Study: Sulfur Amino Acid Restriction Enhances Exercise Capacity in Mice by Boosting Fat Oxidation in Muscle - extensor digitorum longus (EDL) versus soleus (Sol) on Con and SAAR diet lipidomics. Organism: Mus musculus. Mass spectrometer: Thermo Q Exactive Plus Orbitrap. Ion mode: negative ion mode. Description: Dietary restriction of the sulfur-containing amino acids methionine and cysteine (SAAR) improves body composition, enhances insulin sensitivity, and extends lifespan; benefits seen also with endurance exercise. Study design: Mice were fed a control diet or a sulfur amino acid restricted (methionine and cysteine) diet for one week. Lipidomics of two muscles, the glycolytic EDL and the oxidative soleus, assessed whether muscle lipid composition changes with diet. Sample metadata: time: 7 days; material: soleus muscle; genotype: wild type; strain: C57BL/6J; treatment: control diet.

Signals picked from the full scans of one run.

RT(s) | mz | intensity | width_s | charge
950 | 738.346 | 2.9e6 | 11 | 1
952 | 699.522 | 6.7e6 | 8 | 1
952 | 626.548 | 4.0e6 | 11 | 1
953 | 623.574 | 1.5e7 | 11 | 1
953 | 884.683 | 7.3e6 | 14 | 1
953 | 824.662 | 1.9e6 | 14 | 1
953 | 599.529 | 1.4e6 | 11 | 1
955 | 728.560 | 8.6e7 | 11 | 1
955 | 860.638 | 3.1e6 | 11 | -
955 | 887.657 | 1.9e6 | 12 | 1
956 | 651.521 | 4.3e7 | 11 | 1
956 | 810.563 | 3.3e6 | 10 | 1
956 | 695.528 | 2.8e6 | 11 | 1
956 | 627.477 | 2.7e6 | 10 | 1
956 | 698.503 | 1.9e6 | 11 | -
957 | 778.574 | 5.4e6 | 10 | 1
959 | 751.574 | 2.4e6 | 36 | -
959 | 754.576 | 1.9e6 | 17 | 1
959 | 675.666 | 1.5e6 | 11 | 1
960 | 874.655 | 5.3e6 | 11 | 1
960 | 847.691 | 4.6e6 | 10 | 1
960 | 725.536 | 3.4e6 | 10 | 1
962 | 842.674 | 2.0e7 | 10 | 1
962 | 818.628 | 7.7e6 | 10 | 1
962 | 924.674 | 1.2e6 | 10 | 1
963 | 782.649 | 1.7e6 | 10 | 1
963 | 752.578 | 1.3e6 | 29 | 1
964 | 860.686 | 1.9e7 | 11 | 1
964 | 836.640 | 5.6e6 | 10 | 1
964 | 800.661 | 4.4e6 | 10 | 1
964 | 802.576 | 4.2e6 | 11 | 1
964 | 874.708 | 3.5e6 | 10 | 1
964 | 701.537 | 3.3e6 | 10 | 1
964 | 863.658 | 3.2e6 | 10 | 1
964 | 493.499 | 1.6e6 | 12 | 1
964 | 942.688 | 1.2e6 | 11 | 1
966 | 677.537 | 5.6e7 | 10 | 1
966 | 868.688 | 4.5e7 | 10 | 1
966 | 844.645 | 1.4e7 | 11 | 1
966 | 871.662 | 1.0e7 | 10 | 1
966 | 721.544 | 3.4e6 | 10 | 1
966 | 808.665 | 3.3e6 | 10 | 1
966 | 653.492 | 2.5e6 | 11 | 1
966 | 950.692 | 2.5e6 | 13 | 1
966 | 680.511 | 1.4e6 | 11 | 1
966 | 724.518 | 1.4e6 | 10 | -
967 | 859.692 | 1.1e7 | 11 | -
967 | 707.668 | 2.2e6 | 13 | 1
969 | 772.586 | 1.9e6 | 11 | 1
970 | 872.684 | 1.0e7 | 7 | 1
970 | 395.389 | 3.3e6 | 11 | 1
970 | 812.661 | 2.9e6 | 11 | 1
970 | 876.660 | 1.2e6 | 10 | 1
971 | 848.640 | 4.6e6 | 10 | 1
973 | 804.590 | 1.3e6 | 18 | 1
975 | 727.637 | 1.3e7 | 14 | 1
975 | 844.689 | 7.1e6 | 10 | 1
975 | 652.589 | 4.4e6 | 10 | 1
975 | 820.645 | 2.8e6 | 11 | 1
975 | 730.612 | 2.4e6 | 13 | 1
975 | 900.670 | 1.6e6 | 21 | 1
975 | 655.564 | 1.3e6 | 8 | 1
977 | 926.688 | 1.3e6 | 13 | 1
977 | 798.603 | 1.2e6 | 13 | 1
978 | 627.521 | 5.7e6 | 11 | 1
978 | 847.664 | 2.5e6 | 10 | 1
980 | 871.707 | 3.5e6 | 10 | 1
980 | 846.660 | 2.8e6 | 8 | -
981 | 703.553 | 1.2e6 | 14 | -
982 | 856.689 | 7.9e6 | 10 | 1
982 | 832.645 | 3.6e6 | 8 | 1
982 | 859.663 | 1.6e6 | 8 | 1
982 | 636.594 | 1.1e6 | 10 | 1
984 | 697.544 | 2.6e6 | 10 | 1
984 | 629.493 | 2.3e6 | 8 | 1
984 | 700.519 | 1.7e6 | 10 | 1
984 | 776.418 | 1.2e6 | 10 | 1
985 | 653.537 | 3.1e7 | 10 | 1
985 | 850.663 | 1.8e6 | 8 | 1
985 | 876.679 | 1.2e6 | 17 | 1
985 | 882.704 | 1.1e6 | 10 | 1
987 | 873.708 | 3.4e7 | 11 | 1
987 | 678.605 | 3.0e6 | 10 | 1
987 | 955.710 | 2.1e6 | 10 | 1
989 | 872.682 | 1.1e6 | 8 | -
989 | 654.603 | 1.1e6 | 10 | 1
991 | 886.699 | 8.0e7 | 10 | 1
991 | 862.655 | 2.3e7 | 11 | 1
991 | 826.677 | 2.1e7 | 10 | 1
991 | 889.672 | 1.4e7 | 10 | 1
991 | 968.701 | 4.2e6 | 11 | 1
991 | 707.595 | 2.6e6 | 10 | 1
992 | 704.620 | 7.8e6 | 11 | 1
994 | 679.553 | 3.4e7 | 11 | 1
994 | 723.560 | 1.9e6 | 11 | 1
994 | 769.351 | 1.6e6 | 13 | 1
995 | 766.377 | 6.7e6 | 11 | 1
995 | 756.592 | 2.4e6 | 10 | 1
995 | 727.554 | 2.3e6 | 10 | 1
995 | 409.405 | 1.7e6 | 11 | 1
